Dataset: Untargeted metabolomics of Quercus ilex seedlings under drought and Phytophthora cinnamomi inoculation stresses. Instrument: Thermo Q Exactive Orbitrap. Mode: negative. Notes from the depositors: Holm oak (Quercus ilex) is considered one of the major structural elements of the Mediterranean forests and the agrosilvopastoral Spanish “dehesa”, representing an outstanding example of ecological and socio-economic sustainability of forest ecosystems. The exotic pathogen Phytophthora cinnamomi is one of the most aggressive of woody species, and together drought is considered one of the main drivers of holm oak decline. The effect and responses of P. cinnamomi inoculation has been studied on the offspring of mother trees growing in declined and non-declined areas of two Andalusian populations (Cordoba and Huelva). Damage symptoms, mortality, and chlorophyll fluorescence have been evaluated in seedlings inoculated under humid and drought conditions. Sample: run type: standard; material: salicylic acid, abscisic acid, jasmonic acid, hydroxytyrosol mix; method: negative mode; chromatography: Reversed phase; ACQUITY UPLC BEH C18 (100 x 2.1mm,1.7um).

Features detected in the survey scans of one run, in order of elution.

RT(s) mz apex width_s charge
705 380.9223 2.1e5 125 -
705 143.9517 1.9e5 92 -
705 174.9635 1.8e5 20 -
705 172.9292 1.1e5 16 -
705 820.7566 1.4e5 22 -
705 450.8981 1.3e5 16 -
707 112.9944 2.6e5 34 -
707 454.9267 2.3e5 141 -
707 458.8616 1.3e5 14 -
707 468.8447 1.2e5 9 -
708 100.9369 1.6e5 22 -
708 198.8944 1.1e5 7 -
708 672.8575 9.1e4 6 -
708 503.8479 9.0e4 6 -
709 583.8832 3.6e5 121 1
709 664.8407 2.2e5 27 -
709 112.9977 1.5e5 23 -
709 679.8172 1.0e5 11 -
709 327.1795 8.5e4 7 -
709 432.9249 8.1e4 7 -
710 424.9108 3.0e5 126 -
710 640.8378 1.3e5 17 -
710 180.9811 1.3e5 4 -
710 1012.7348 1.1e5 4 -
710 561.8850 1.1e5 7 -
710 113.5542 5.2e5 10 -
710 112.4207 5.1e5 10 -
710 715.8165 2.1e5 29 -
710 604.8705 1.6e5 114 -
710 712.8075 1.4e5 10 -
711 653.5831 9.9e5 2 -
711 721.5699 9.8e5 2 -
711 739.5289 6.2e5 2 -
711 379.9211 5.3e5 132 -
711 91.4601 2.3e5 23 -
711 536.8832 2.2e5 120 -
711 474.8663 1.3e5 20 -
711 122.0244 1.2e5 15 -
711 301.9348 1.1e5 9 -
711 134.8750 1.1e5 9 -
712 521.8616 1.3e5 14 -
712 467.8353 1.2e5 11 -
713 532.8653 1.3e5 11 -
713 179.0139 1.2e5 27 -
713 374.8548 1.1e5 7 -
714 383.3524 5.9e5 2 -
714 174.9479 1.8e5 163 -
714 368.8888 2.8e5 236 -
714 504.8431 1.3e5 21 -
714 540.8540 1.1e5 17 -
715 363.9417 3.0e5 136 -
715 596.8539 1.5e5 5 -
715 250.1445 1.1e5 11 -
715 442.8426 1.1e5 11 -
715 708.8255 1.0e5 24 -
716 498.9153 4.5e5 139 -
716 638.8334 1.7e5 16 -
716 572.8689 1.3e5 10 -
716 577.8660 1.2e5 16 -
716 803.8239 1.1e5 8 -
716 724.7679 9.6e4 6 -
717 545.2784 2.1e5 3 -
717 666.8404 2.1e5 96 -
717 589.8492 1.5e5 11 -
717 219.0506 1.3e5 20 -
717 498.8639 1.3e5 31 -
717 520.8072 1.3e5 14 -
717 679.8172 1.2e5 7 -
717 684.8606 1.2e5 15 -
717 92.0069 9.9e4 10 -
718 559.3460 6.6e5 6 1
718 112.4189 5.1e5 6 -
718 257.9186 1.6e5 199 -
718 653.8754 1.6e5 20 -
718 456.8619 1.4e5 66 -
718 460.8929 1.3e5 9 -
718 724.8173 1.2e5 7 -
718 493.8975 1.1e5 11 -
718 578.7960 9.1e4 5 -
718 630.8472 1.4e5 25 -
718 317.8997 1.2e5 24 -
718 310.9401 8.4e4 4 -
719 687.8685 1.7e5 56 -
719 174.9635 1.7e5 6 -
719 774.8076 1.4e5 14 -
719 401.9250 1.1e5 11 -
720 644.8500 6.9e5 135 -
720 447.9085 4.3e5 140 1
720 374.8549 1.5e5 4 -
720 326.8651 1.3e5 11 -
720 160.9824 1.3e5 29 -
720 584.8132 1.2e5 16 -
721 365.2359 2.7e5 6 -
721 868.8020 1.2e5 7 -
721 174.9495 1.2e5 29 -
721 290.9026 1.1e5 6 -
722 719.8574 2.0e5 122 -
722 769.8301 1.5e5 24 -
722 714.8426 1.5e5 8 -
722 729.8196 1.4e5 15 -
